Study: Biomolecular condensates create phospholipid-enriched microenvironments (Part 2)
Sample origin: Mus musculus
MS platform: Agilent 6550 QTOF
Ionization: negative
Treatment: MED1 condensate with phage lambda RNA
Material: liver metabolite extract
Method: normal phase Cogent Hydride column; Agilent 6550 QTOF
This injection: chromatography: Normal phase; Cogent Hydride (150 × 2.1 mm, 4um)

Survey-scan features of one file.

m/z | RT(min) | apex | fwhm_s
195.993 | 5.31 | 3.5e4 | 39
143.082 | 5.34 | 3.2e4 | 61
123.545 | 5.41 | 3.5e4 | 58
333.038 | 5.48 | 4.0e4 | 125
132.924 | 5.49 | 4.7e4 | 142
194.994 | 5.49 | 2.9e4 | 29
622.133 | 5.53 | 3.1e4 | 66
138.986 | 5.54 | 3.4e4 | 34
605.156 | 5.56 | 4.8e4 | 76
118.993 | 6.11 | 2.3e4 | 6
168.989 | 6.19 | 2.7e4 | 13
289.562 | 6.20 | 3.1e4 | 9
458.120 | 6.44 | 2.9e4 | 4
191.019 | 6.47 | 2.9e4 | 23
1041.171 | 6.65 | 3.6e4 | 6
499.050 | 6.65 | 2.7e4 | 4
207.015 | 7.11 | 3.1e4 | 8
538.137 | 7.26 | 2.8e4 | 4
224.024 | 7.31 | 2.8e4 | 5
172.958 | 7.64 | 2.6e4 | 17
100.934 | 7.66 | 2.5e4 | 9
389.050 | 7.69 | 2.8e4 | 16
622.132 | 8.19 | 3.7e4 | 103
522.035 | 8.19 | 3.0e4 | 4
389.015 | 8.22 | 3.1e4 | 49
566.050 | 8.27 | 4.7e4 | 28
625.147 | 8.27 | 4.0e4 | 6
289.567 | 8.29 | 2.6e4 | 9
393.011 | 8.30 | 3.4e4 | 53
560.140 | 8.42 | 4.4e4 | 5
168.991 | 8.42 | 2.5e4 | 8
145.540 | 8.44 | 3.1e4 | 38
118.993 | 8.44 | 2.5e4 | 95
370.061 | 8.49 | 3.5e4 | 49
130.052 | 8.52 | 2.3e4 | 5
127.077 | 8.55 | 3.2e4 | 5
268.049 | 8.62 | 3.4e4 | 4
235.993 | 8.62 | 2.7e4 | 5
89.024 | 8.62 | 2.5e4 | 4
225.008 | 8.67 | 3.9e4 | 6
325.034 | 8.69 | 3.5e4 | 5
313.065 | 8.70 | 4.5e4 | 41
417.073 | 8.70 | 4.0e4 | 137
188.982 | 8.72 | 3.9e4 | 140
389.050 | 8.72 | 3.8e4 | 53
251.004 | 8.72 | 2.8e4 | 4
194.990 | 8.72 | 2.3e4 | 17
174.952 | 8.72 | 2.3e4 | 10
607.133 | 8.72 | 2.2e4 | 7
168.991 | 8.73 | 2.5e4 | 82
640.140 | 8.75 | 2.7e4 | 4
154.951 | 8.75 | 2.4e4 | 10
130.993 | 8.75 | 2.2e4 | 68
99.009 | 8.80 | 3.0e4 | 9
220.989 | 8.80 | 2.2e4 | 66
560.827 | 8.82 | 4.0e4 | 11
561.834 | 8.82 | 3.7e4 | 9
138.985 | 8.82 | 2.9e4 | 114
289.961 | 8.82 | 2.4e4 | 7
252.999 | 8.82 | 2.1e4 | 13
244.987 | 8.82 | 2.1e4 | 16
890.591 | 8.83 | 3.4e4 | 6
892.605 | 8.83 | 3.1e4 | 6
144.994 | 8.85 | 4.2e4 | 129
146.046 | 8.85 | 4.0e4 | 14
170.992 | 8.85 | 2.2e4 | 68
162.983 | 8.90 | 3.4e4 | 122
293.177 | 8.95 | 2.2e4 | 9
534.812 | 8.97 | 4.3e4 | 10
373.011 | 8.97 | 2.2e4 | 20
276.047 | 8.98 | 3.9e4 | 14
94.995 | 8.98 | 3.2e4 | 109
326.992 | 9.05 | 1.5e4 | 40
522.815 | 9.08 | 2.5e4 | 8
323.033 | 9.10 | 2.5e4 | 11
378.098 | 9.10 | 2.0e4 | 4
610.803 | 9.10 | 1.7e4 | 9
814.560 | 9.12 | 3.3e4 | 10
244.058 | 9.12 | 2.3e4 | 12
902.601 | 9.12 | 1.9e4 | 4
657.310 | 9.12 | 1.7e4 | 6
131.945 | 9.12 | 1.4e4 | 38
287.984 | 9.15 | 3.5e4 | 7
854.522 | 9.15 | 3.0e4 | 8
300.023 | 9.15 | 1.7e4 | 14
286.024 | 9.16 | 4.0e4 | 7
128.035 | 9.16 | 3.4e4 | 7
144.067 | 9.16 | 2.7e4 | 6
170.046 | 9.16 | 2.5e4 | 6
420.003 | 9.18 | 4.6e4 | 16
790.559 | 9.18 | 1.7e4 | 6
402.000 | 9.20 | 1.2e4 | 16
792.574 | 9.21 | 1.8e4 | 6
613.140 | 9.21 | 1.5e4 | 7
418.022 | 9.21 | 9.3e3 | 6
238.983 | 9.23 | 1.2e4 | 29
61.018 | 9.23 | 9.8e3 | 8
68.996 | 9.25 | 3.9e4 | 139
161.045 | 9.25 | 1.7e4 | 6
270.066 | 9.25 | 1.6e4 | 5
145.540 | 9.25 | 1.1e4 | 18
596.022 | 9.25 | 9.4e3 | 7
88.040 | 9.26 | 3.4e4 | 11
428.043 | 9.26 | 2.7e4 | 7
242.987 | 9.26 | 2.6e4 | 95
194.990 | 9.26 | 2.2e4 | 45
249.978 | 9.26 | 1.8e4 | 40
305.999 | 9.26 | 1.4e4 | 9
203.000 | 9.26 | 1.2e4 | 6
441.003 | 9.26 | 1.0e4 | 20
503.009 | 9.26 | 9.1e3 | 8
190.999 | 9.26 | 9.0e3 | 5
505.011 | 9.26 | 8.3e3 | 8
319.008 | 9.28 | 4.0e4 | 9
408.052 | 9.28 | 1.8e4 | 6
202.073 | 9.28 | 1.7e4 | 5
192.991 | 9.28 | 1.4e4 | 32
369.007 | 9.28 | 1.3e4 | 10
113.926 | 9.28 | 1.2e4 | 21
114.934 | 9.28 | 9.5e3 | 6
212.060 | 9.30 | 1.2e4 | 5
218.990 | 9.30 | 1.1e4 | 22
427.001 | 9.30 | 1.0e4 | 8
417.007 | 9.30 | 9.3e3 | 8
258.038 | 9.31 | 4.3e4 | 7
290.036 | 9.31 | 3.3e4 | 5
229.046 | 9.31 | 3.2e4 | 7
61.988 | 9.31 | 2.9e4 | 66
97.960 | 9.31 | 2.1e4 | 32
321.000 | 9.31 | 2.0e4 | 7
165.020 | 9.31 | 1.3e4 | 31
317.032 | 9.31 | 1.2e4 | 6
403.004 | 9.31 | 1.1e4 | 6
980.020 | 9.31 | 9.8e3 | 18
307.003 | 9.31 | 8.5e3 | 8
255.233 | 9.33 | 2.9e4 | 91
244.988 | 9.33 | 2.2e4 | 47
276.995 | 9.33 | 1.7e4 | 41
252.015 | 9.33 | 1.6e4 | 32
431.010 | 9.33 | 1.2e4 | 25
185.057 | 9.33 | 1.2e4 | 10
44.997 | 9.33 | 1.0e4 | 18
171.140 | 9.33 | 1.0e4 | 16
191.038 | 9.33 | 9.6e3 | 8
339.008 | 9.33 | 7.8e3 | 10
564.918 | 9.35 | 1.7e4 | 5
202.998 | 9.35 | 1.3e4 | 29
376.991 | 9.35 | 1.3e4 | 21
272.925 | 9.35 | 1.2e4 | 19
372.867 | 9.35 | 1.1e4 | 10
182.989 | 9.35 | 9.2e3 | 9
176.998 | 9.36 | 2.0e4 | 26
175.995 | 9.36 | 1.8e4 | 13
371.868 | 9.36 | 1.3e4 | 12
392.952 | 9.36 | 1.1e4 | 4
92.996 | 9.36 | 1.1e4 | 23
142.995 | 9.36 | 1.0e4 | 18
645.085 | 9.38 | 1.9e4 | 13
351.104 | 9.38 | 1.8e4 | 10
270.988 | 9.38 | 1.5e4 | 31
647.074 | 9.38 | 1.2e4 | 7
230.991 | 9.38 | 1.1e4 | 30
210.006 | 9.38 | 1.0e4 | 10
707.011 | 9.38 | 9.2e3 | 4
296.923 | 9.38 | 9.1e3 | 9
280.992 | 9.38 | 8.8e3 | 10
156.928 | 9.40 | 2.3e4 | 29
158.939 | 9.40 | 1.1e4 | 23
253.915 | 9.41 | 2.8e4 | 29
39.004 | 9.41 | 1.7e4 | 33
227.041 | 9.41 | 1.2e4 | 29
705.010 | 9.41 | 1.2e4 | 7
469.012 | 9.41 | 1.2e4 | 16
449.017 | 9.43 | 3.2e4 | 27
308.099 | 9.43 | 2.7e4 | 17
266.931 | 9.43 | 1.6e4 | 28
703.011 | 9.43 | 1.4e4 | 9
374.899 | 9.43 | 9.1e3 | 12
816.139 | 9.45 | 4.4e4 | 8
393.013 | 9.45 | 1.5e4 | 30
408.998 | 9.45 | 1.1e4 | 25
467.027 | 9.46 | 3.8e4 | 27
195.906 | 9.46 | 2.9e4 | 69
330.894 | 9.46 | 1.9e4 | 24
566.085 | 9.46 | 1.5e4 | 7
1045.022 | 9.46 | 1.3e4 | 6
717.000 | 9.46 | 1.2e4 | 10
643.087 | 9.46 | 1.1e4 | 7
1043.025 | 9.46 | 1.1e4 | 5
190.998 | 9.46 | 9.4e3 | 6
699.010 | 9.48 | 2.8e4 | 12
610.075 | 9.48 | 2.0e4 | 12
234.995 | 9.48 | 1.4e4 | 39
354.050 | 9.48 | 1.4e4 | 14
700.071 | 9.48 | 1.2e4 | 5
1047.020 | 9.48 | 8.1e3 | 5
252.998 | 9.50 | 2.1e4 | 46
732.973 | 9.50 | 1.5e4 | 11
734.970 | 9.50 | 1.3e4 | 10
259.002 | 9.50 | 1.3e4 | 30
